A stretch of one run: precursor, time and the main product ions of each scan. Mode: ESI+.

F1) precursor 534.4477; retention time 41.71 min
# ProductMz,height
516.4542,999
517.3718,352
489.4488,328
471.4267,249
498.5060,244
476.5002,240
404.2902,215
525.7601,174
435.2728,89
351.1530,89

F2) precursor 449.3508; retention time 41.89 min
# ProductMz,height
290.2089,999
291.1643,960
141.1215,771
142.1245,542
289.1342,436
309.2509,262
308.2176,260
99.1034,202
431.3926,198
85.1075,178

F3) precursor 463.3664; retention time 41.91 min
# ProductMz,height
446.1568,999
445.5104,686
291.1488,574
290.1824,569
305.1699,500
304.1856,476
141.0683,436
142.0754,429
351.1522,320
99.0731,313

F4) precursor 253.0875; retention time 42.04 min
# ProductMz,height
235.1222,999
210.9971,851
195.0131,815
217.1633,264
193.1281,184
197.1360,115
225.0979,76
169.0773,66
236.2027,57
175.1826,51

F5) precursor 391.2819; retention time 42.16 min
# ProductMz,height
279.1055,999
148.9414,976
113.0580,323
261.0108,257
166.9731,197
373.3476,59
264.9897,35

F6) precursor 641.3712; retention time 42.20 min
# ProductMz,height
194.9524,999
517.4543,595
623.3815,329
596.3781,253
622.6885,236
583.4927,165
456.4061,152
483.4619,142
409.3403,136
611.4717,115

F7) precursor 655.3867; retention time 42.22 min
# ProductMz,height
194.9171,999
637.5759,610
597.4386,498
610.5981,482
592.5277,479
599.5201,443
574.5364,290
595.5577,278
341.3163,277
636.9235,274

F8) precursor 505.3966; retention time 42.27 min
# ProductMz,height
460.4266,999
487.4156,693
383.3138,332
488.3521,156
281.0565,141
445.5439,139
459.3773,128
469.4348,118
417.0580,102
447.3259,100

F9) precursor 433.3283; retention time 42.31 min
# ProductMz,height
275.0154,999
289.0752,917
141.0033,559
127.0101,523
320.8318,465
322.8474,300
293.1258,299
85.0763,298
307.1288,210
99.0285,152

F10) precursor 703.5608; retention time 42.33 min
# ProductMz,height
183.9708,999
184.9540,326
685.6695,181
185.9752,132

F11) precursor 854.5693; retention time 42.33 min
# ProductMz,height
222.0125,999
184.0721,629
120.9655,232
767.4539,145
655.4993,110
124.0365,79
487.2198,63
207.9966,60
753.4830,45

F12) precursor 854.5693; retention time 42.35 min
# ProductMz,height
753.6125,999
669.6132,689
222.0065,616
767.5848,501
610.6569,407
836.7314,312
655.6883,230
588.3528,166
809.6598,126
184.0880,108

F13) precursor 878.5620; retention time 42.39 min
# ProductMz,height
184.0212,999
634.6135,166
791.4962,166
860.5825,73
833.6575,57
693.5127,46
550.4276,45
568.4598,37
820.7474,36
567.3783,33

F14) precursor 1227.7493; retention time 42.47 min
# ProductMz,height
1209.7897,999
1140.5564,282
971.8762,221
1073.4308,187
427.3196,163
950.8711,148
955.7079,143
1006.7803,138
1149.9828,129
369.2909,120

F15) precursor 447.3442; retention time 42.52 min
# ProductMz,height
289.0607,999
141.0582,588
307.1248,225
85.0656,136
99.0885,124
148.9873,89

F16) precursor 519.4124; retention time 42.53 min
# ProductMz,height
501.5778,999
500.7920,588
474.3937,539
503.2621,230
502.3694,204
461.2727,174
484.3283,165
507.9402,148
393.2255,146
392.2216,143

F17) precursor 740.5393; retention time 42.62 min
# ProductMz,height
695.4460,999
647.4901,225
599.6116,90
681.5294,65
604.5179,60
722.4706,51

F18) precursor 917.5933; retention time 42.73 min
# ProductMz,height
799.5704,999
899.6331,611
470.3627,573
612.6423,527
194.8906,474
629.5743,435
564.4122,432
471.3673,387
219.1402,354
857.6414,333

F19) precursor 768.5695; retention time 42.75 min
# ProductMz,height
551.5001,999
198.9730,269
313.2721,149
239.2355,93
184.0722,44
95.0851,42
109.1007,37

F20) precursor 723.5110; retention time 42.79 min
# ProductMz,height
540.4713,999
664.4640,345
146.9809,133
184.0717,46

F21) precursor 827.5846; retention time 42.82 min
# ProductMz,height
102.0545,999
184.0721,117
279.2665,110
121.1005,41
95.0851,40
644.4688,38
135.1161,37
324.2877,36
243.9944,35
146.9808,30

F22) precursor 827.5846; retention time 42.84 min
# ProductMz,height
583.5649,999
542.3080,307
782.5697,289
324.2746,235
361.2812,136
767.5355,99
827.5853,96
768.6230,74
496.3323,64
809.5688,52

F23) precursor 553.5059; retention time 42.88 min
# ProductMz,height
239.1789,999
240.1595,944
241.1619,138
123.0581,114
222.1608,108
137.0429,102
221.1839,97
165.0436,61
151.0638,59
138.0345,52

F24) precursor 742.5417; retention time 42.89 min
# ProductMz,height
683.5043,999
183.9656,949
697.4844,922
601.6464,817
724.6227,395
679.6646,245
696.6488,191
725.5586,105
661.6372,78
649.5891,77

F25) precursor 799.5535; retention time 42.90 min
# ProductMz,height
184.0721,999
193.0360,898
219.1737,117
363.1743,101
95.0601,69
559.2862,57
185.0763,47
462.2695,43
124.9993,35

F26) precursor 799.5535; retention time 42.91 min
# ProductMz,height
552.6758,999
614.6490,969
607.6067,895
781.7142,798
743.6227,510
184.1177,349
740.5936,339
463.3720,320
782.7128,318
627.7346,297

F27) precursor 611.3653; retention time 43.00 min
# ProductMz,height
499.2367,999
555.2990,220
443.1746,148

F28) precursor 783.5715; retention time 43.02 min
# ProductMz,height
184.0721,999
195.0015,361
185.0758,160
102.0545,133
584.5089,81
214.9468,80
589.5120,60
709.4059,48
510.4716,45
186.0770,39

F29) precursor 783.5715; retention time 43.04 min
# ProductMz,height
584.5424,999
765.4634,521
611.5352,477
184.0308,321
194.9187,241
583.5684,208
642.7224,201
599.6847,159
709.5466,155
682.5643,116

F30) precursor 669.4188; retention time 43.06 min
# ProductMz,height
611.4841,999
613.3354,699
624.4697,639
651.6055,463
606.4301,413
484.4273,253
544.5504,225
623.5948,201
571.6741,180
650.5817,165

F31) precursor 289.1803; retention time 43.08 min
# ProductMz,height
271.0583,999
106.1444,656
245.2279,236
171.1361,222
253.1708,213
228.1948,210
107.1101,204
244.2454,189
272.0390,184
191.1773,172

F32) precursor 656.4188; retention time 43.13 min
# ProductMz,height
500.2404,999
556.3022,753
499.2372,320
612.3641,196
555.2993,134
444.1774,48

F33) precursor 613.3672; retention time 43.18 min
# ProductMz,height
501.2438,999
500.2404,477
445.1811,335
444.1779,274
499.2364,60
443.1739,50
557.3051,47
388.1168,44
389.1191,33

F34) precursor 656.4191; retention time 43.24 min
# ProductMz,height
499.2369,999
555.2992,686
611.3611,154
443.1749,48

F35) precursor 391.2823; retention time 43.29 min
# ProductMz,height
279.1052,999
148.9752,959
113.0835,319
261.0695,210
166.9779,186
373.3148,81

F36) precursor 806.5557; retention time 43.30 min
# ProductMz,height
183.9902,999
184.9984,233
194.9586,160
589.5653,62
185.9924,58
788.6539,54
221.9509,45
195.9446,34
621.5558,33

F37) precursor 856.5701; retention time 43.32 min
# ProductMz,height
184.0457,999
671.6071,477
185.0643,210
186.0949,88
769.5632,88
838.6335,73

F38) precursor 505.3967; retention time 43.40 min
# ProductMz,height
487.3941,999
460.2658,939
488.4549,297
442.3502,199
496.7438,141
281.0702,139
417.2967,128
448.4091,110
445.4914,107
447.3896,98

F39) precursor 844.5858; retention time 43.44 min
# ProductMz,height
627.5717,999
659.6208,285
551.5441,197
826.6113,79
784.5580,72
520.5450,62
502.5708,32

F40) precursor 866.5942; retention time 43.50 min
# ProductMz,height
681.6318,999
258.0870,435
609.5393,341
848.7053,245
765.5513,175
726.6396,150
768.8348,135
516.4139,128
806.5138,123
779.6095,106

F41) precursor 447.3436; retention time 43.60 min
# ProductMz,height
289.1023,999
141.0952,641
307.1691,287
85.1173,174
99.1194,141
148.9691,85
431.1142,34

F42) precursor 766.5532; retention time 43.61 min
# ProductMz,height
184.0721,999
198.9728,612
511.2389,57
216.9839,43

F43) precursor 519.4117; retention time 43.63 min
# ProductMz,height
501.4805,999
474.4087,683
500.5674,352
502.5440,339
519.4122,272
459.1831,125
281.0378,122
473.4306,115
483.3331,105
461.4072,74

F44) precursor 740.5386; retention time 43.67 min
# ProductMz,height
695.5289,999
568.5671,160
722.5983,155
647.6100,154
599.5513,154
677.7153,111
719.2717,96
639.5125,92
377.4327,88
681.4813,87

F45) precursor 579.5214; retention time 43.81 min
# ProductMz,height
266.1861,999
265.1815,737
240.1621,461
267.1602,394
239.1588,392
322.2367,302
505.4619,275
248.1666,237
321.3316,207
323.2031,160

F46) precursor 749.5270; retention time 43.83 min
# ProductMz,height
577.6606,999
578.6216,756
184.0737,533
731.6240,508
690.6091,317
691.6399,270
576.6521,255
564.6392,201
651.6879,153
704.7505,143

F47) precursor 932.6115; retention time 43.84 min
# ProductMz,height
286.9885,999
287.9916,137
304.9991,65

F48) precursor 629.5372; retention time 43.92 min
# ProductMz,height
342.2526,999
341.2430,572
343.2846,557
270.1388,58
269.1691,48
611.4078,34
344.2555,34
203.1564,32
204.1830,31
271.1843,31

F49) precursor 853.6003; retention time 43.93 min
# ProductMz,height
609.5880,999
808.5863,237
542.2776,140
350.3225,124
568.3378,104
324.3439,81
387.4327,75
361.3730,69
522.4805,36
496.3758,32

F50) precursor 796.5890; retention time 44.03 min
# ProductMz,height
579.6023,999
578.6511,358
625.6023,235
577.6370,173
580.2913,47

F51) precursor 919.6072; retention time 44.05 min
# ProductMz,height
624.4709,999
799.6467,211
901.6965,200
659.6943,163
219.1756,94
579.5072,90
564.4294,79
362.2491,77
787.4578,71
623.8303,67

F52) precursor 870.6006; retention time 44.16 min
# ProductMz,height
653.6290,999
577.5842,580
652.6526,228
852.7096,188
685.7913,139
651.6195,109
810.6777,96
812.7842,50
184.0554,45
687.5485,42

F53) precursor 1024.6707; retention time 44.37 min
# ProductMz,height
1006.7399,999
520.5280,245
1007.7067,236
609.4730,185
764.6714,150
653.2534,98
538.6252,95
839.6934,90
577.4479,89
943.6603,86

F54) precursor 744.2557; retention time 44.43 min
# ProductMz,height
429.0654,999
667.0764,415
445.1237,376
681.2043,354
355.0351,253
371.0720,195
183.9930,79
281.0353,78
684.5282,66
297.0752,65

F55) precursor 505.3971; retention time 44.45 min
# ProductMz,height
460.4095,999
487.4789,916
459.7945,241
488.3831,154
442.3275,108
445.2977,104
447.3534,96
417.1080,68
355.7568,68
233.1839,67

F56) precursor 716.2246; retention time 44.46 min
# ProductMz,height
429.0953,999
667.1652,790
445.1309,470
681.2075,448
371.0967,290
355.1598,261
184.0041,222
297.0390,104
281.1162,75
651.2644,61

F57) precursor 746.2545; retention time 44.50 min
# ProductMz,height
431.0658,999
575.5419,703
669.2844,566
683.3319,523
429.1025,423
447.1275,422
430.0802,340
183.9968,239
445.1596,190
728.6310,169

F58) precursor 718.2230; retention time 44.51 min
# ProductMz,height
669.1711,999
431.0653,752
683.2888,695
447.0620,388
429.1459,366
430.1960,259
184.0661,234
668.3674,152
445.1884,148
357.0472,142

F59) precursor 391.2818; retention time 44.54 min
# ProductMz,height
279.1337,999
148.9896,851
113.0882,279
260.9852,216
167.0038,183
373.2527,80

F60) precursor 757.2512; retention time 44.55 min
# ProductMz,height
184.0721,999
185.0760,210
186.0767,141
124.9991,33

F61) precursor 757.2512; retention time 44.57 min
# ProductMz,height
184.0288,999
185.0002,177
697.5764,165
698.6285,127
186.0448,119
738.7095,105
739.6871,91
585.3411,40
694.5100,39
696.5514,37

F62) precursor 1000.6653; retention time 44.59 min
# ProductMz,height
982.8988,999
828.9351,463
587.6582,199
970.5018,185
911.3783,164
953.7361,125
653.5371,121
968.6971,117
460.3755,116
687.7299,115

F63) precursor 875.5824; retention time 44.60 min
# ProductMz,height
624.4634,999
799.5681,676
783.6251,172
564.3810,168
219.1039,161
743.5078,142
362.2078,97
857.7737,94
828.5918,59
579.5109,53

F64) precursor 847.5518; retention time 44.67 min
# ProductMz,height
829.6888,999
675.6079,915
662.7055,857
627.5905,288
787.6688,266
815.7671,258
184.1195,239
830.5728,219
603.7208,208
486.3621,202

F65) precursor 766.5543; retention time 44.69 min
# ProductMz,height
625.5314,999
184.1122,617
594.5962,506
749.4938,404
748.5260,392
593.6888,256
634.3058,198
577.7279,186
706.6685,162
510.2010,144

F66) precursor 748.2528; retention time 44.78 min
# ProductMz,height
184.0225,999
431.1488,781
685.3567,673
730.7423,508
433.1758,501
671.3456,374
432.1357,353
670.6561,295
447.1859,267
430.2029,233

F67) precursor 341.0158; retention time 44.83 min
# ProductMz,height
324.9873,999
285.2899,264
325.9600,193
323.1993,171
322.2477,119
267.1875,118
95.0614,110
81.0937,110
123.1600,65
295.2988,63

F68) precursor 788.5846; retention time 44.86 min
# ProductMz,height
603.5638,999
647.5364,695
730.5464,208
183.9787,138
770.5585,85
616.5295,55

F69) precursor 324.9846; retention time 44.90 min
# ProductMz,height
307.2600,999
289.2491,190
306.3257,173
261.2263,125
268.1147,116
279.1891,110
308.3103,93
193.1366,88
315.6952,77
265.1862,71

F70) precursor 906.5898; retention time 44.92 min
# ProductMz,height
848.6244,999
429.1617,461
888.5490,447
355.0638,292
601.6343,264
889.7397,237
627.6284,206
286.9438,165
646.7074,146
341.0819,134

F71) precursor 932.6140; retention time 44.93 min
# ProductMz,height
286.9886,999
287.9917,177
304.9985,50

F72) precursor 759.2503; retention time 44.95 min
# ProductMz,height
184.0065,999
504.1852,213
280.9891,188
700.6143,168
503.1239,150
741.7548,136
699.4067,124
282.0214,120
740.6816,120
430.2227,105

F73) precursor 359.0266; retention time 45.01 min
# ProductMz,height
314.2361,999
341.2322,868
313.1749,791
317.1181,493
342.1711,156
299.2543,153
295.1119,153
316.1829,129
303.3300,128
285.2629,118

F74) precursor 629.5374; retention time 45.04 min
# ProductMz,height
342.3095,999
341.3313,594
343.3040,592
269.2092,61
270.1879,58
203.1398,39
344.2987,35

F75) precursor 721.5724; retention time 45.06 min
# ProductMz,height
184.0722,999
185.0759,239
186.0766,110
124.9991,36

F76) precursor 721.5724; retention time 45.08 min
# ProductMz,height
184.0099,999
184.9893,295
703.6022,246
185.9952,108

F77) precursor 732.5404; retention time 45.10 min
# ProductMz,height
184.0218,999
185.0042,271
186.0010,101

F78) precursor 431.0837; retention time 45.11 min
# ProductMz,height
343.0786,999
342.0827,330
341.0684,211
361.0468,32

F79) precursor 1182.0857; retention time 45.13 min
# ProductMz,height
1165.1538,999
701.1272,893
601.0205,543
573.1223,319
1164.3818,281
673.1795,270
1182.1013,49

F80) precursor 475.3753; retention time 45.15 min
# ProductMz,height
289.0638,999
141.0473,780
303.2026,736
317.1055,679
307.1274,659
335.1818,473
155.0779,466
99.0980,447
321.2299,423
169.1709,306

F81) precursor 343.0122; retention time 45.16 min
# ProductMz,height
326.9973,999
327.9895,609
326.0605,444
325.3178,369
297.1681,338
240.2687,241
298.1950,226
283.2947,190
243.1355,152
286.3128,105

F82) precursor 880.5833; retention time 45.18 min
# ProductMz,height
793.4933,999
822.5444,558
183.9546,409
862.7413,182
835.7153,99
794.4969,96
695.7227,88
820.9565,56
575.6105,55
627.7786,50

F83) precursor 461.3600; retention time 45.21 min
# ProductMz,height
303.1219,999
289.0932,855
445.1836,713
141.1192,450
155.0812,362
307.2870,284
148.9963,220
321.1078,163
302.3637,102
401.1094,40

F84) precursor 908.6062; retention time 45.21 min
# ProductMz,height
603.5308,999
286.9884,477
184.0713,193
341.0060,72
95.0856,68
648.1313,65
832.8123,64
265.0088,61
812.7519,60
581.2355,60

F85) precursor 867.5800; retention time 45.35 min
# ProductMz,height
604.5658,999
682.6389,578
849.7131,239
607.5487,208
603.6039,135
782.6245,102
623.6029,101
681.7085,98
822.6354,89
807.7158,82

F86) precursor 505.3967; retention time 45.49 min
# ProductMz,height
487.4419,999
460.3561,737
488.3958,300
442.3632,161
447.3354,160
486.7081,140
445.4005,130
283.1307,124
469.3575,108
417.2617,83

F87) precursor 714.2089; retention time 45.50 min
# ProductMz,height
371.0936,999
655.4435,705
355.0543,692
669.4504,122
531.4855,94
696.6904,79
695.7190,63
573.5959,48
373.0585,44
267.0101,37

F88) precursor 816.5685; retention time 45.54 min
# ProductMz,height
631.6001,999
183.9954,133
798.4930,124
630.6184,83
629.6904,81
647.6399,55
799.6118,45
758.7147,41
756.6074,33
599.5594,33

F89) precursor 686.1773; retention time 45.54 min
# ProductMz,height
355.0680,999
285.0081,323
299.0606,307
359.0261,298
184.0717,295
341.0139,247
223.0628,227
343.0134,196
361.0243,195
225.0427,188

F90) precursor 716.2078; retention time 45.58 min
# ProductMz,height
183.9901,999
373.1068,169
547.5955,168
656.5038,138
355.1976,125
371.1342,106
372.1874,93
697.8182,92
357.1754,79
356.0489,76

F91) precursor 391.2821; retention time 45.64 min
# ProductMz,height
279.1331,999
148.9731,913
113.0428,343
166.9360,195
261.2087,139
373.3193,63

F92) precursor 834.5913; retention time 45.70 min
# ProductMz,height
649.5815,999
747.6111,249
184.0254,127
752.6351,104
816.7152,84
627.6025,71
577.6165,70
207.9705,60
650.2845,57
648.9683,54

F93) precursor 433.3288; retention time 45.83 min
# ProductMz,height
289.0987,999
275.0365,861
141.0943,617
320.9004,443
127.0632,441
85.0769,292
322.9659,290
293.2264,251
307.1716,207
148.9738,164

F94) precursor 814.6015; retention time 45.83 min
# ProductMz,height
184.0721,999
207.0515,360
629.5432,284
631.4645,169
185.0757,80
207.9964,47
755.4548,43
341.3042,42
146.9808,39
342.3075,30

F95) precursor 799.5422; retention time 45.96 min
# ProductMz,height
195.0015,999
184.0721,814
222.0121,718
120.9653,169
605.5365,166
341.3028,156
196.0045,152
197.0056,140
627.5176,113
269.2263,96

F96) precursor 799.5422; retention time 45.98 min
# ProductMz,height
627.5690,999
781.6412,165
614.6814,116
628.7219,80
222.0424,53
341.3304,51
741.6804,43
605.6838,40
343.2829,38
740.6196,31

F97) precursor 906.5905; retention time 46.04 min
# ProductMz,height
429.1718,999
888.6846,754
848.4858,634
355.0845,620
601.6152,480
889.5660,364
721.7147,295
599.3352,294
286.9609,276
843.7480,232

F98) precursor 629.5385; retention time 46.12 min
# ProductMz,height
342.3137,999
343.3094,585
341.3272,530
270.3030,73
344.2596,47
611.4983,42
269.2719,40

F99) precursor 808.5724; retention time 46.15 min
# ProductMz,height
183.9827,999
184.9812,200
623.5215,114
185.9507,47

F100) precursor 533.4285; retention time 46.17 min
# ProductMz,height
515.4953,999
516.4517,290
488.4622,286
475.4010,172
525.2241,164
487.5928,156
473.2806,114
477.3441,103
307.3096,91
393.3800,85

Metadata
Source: Mus musculus
MS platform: LTQ Orbitrap Velos Pro
Time: 4 days
Material: lung
Method: lipidomics LC-MS/MS positive mode, LTQ Orbitrap Velos Pro
Title: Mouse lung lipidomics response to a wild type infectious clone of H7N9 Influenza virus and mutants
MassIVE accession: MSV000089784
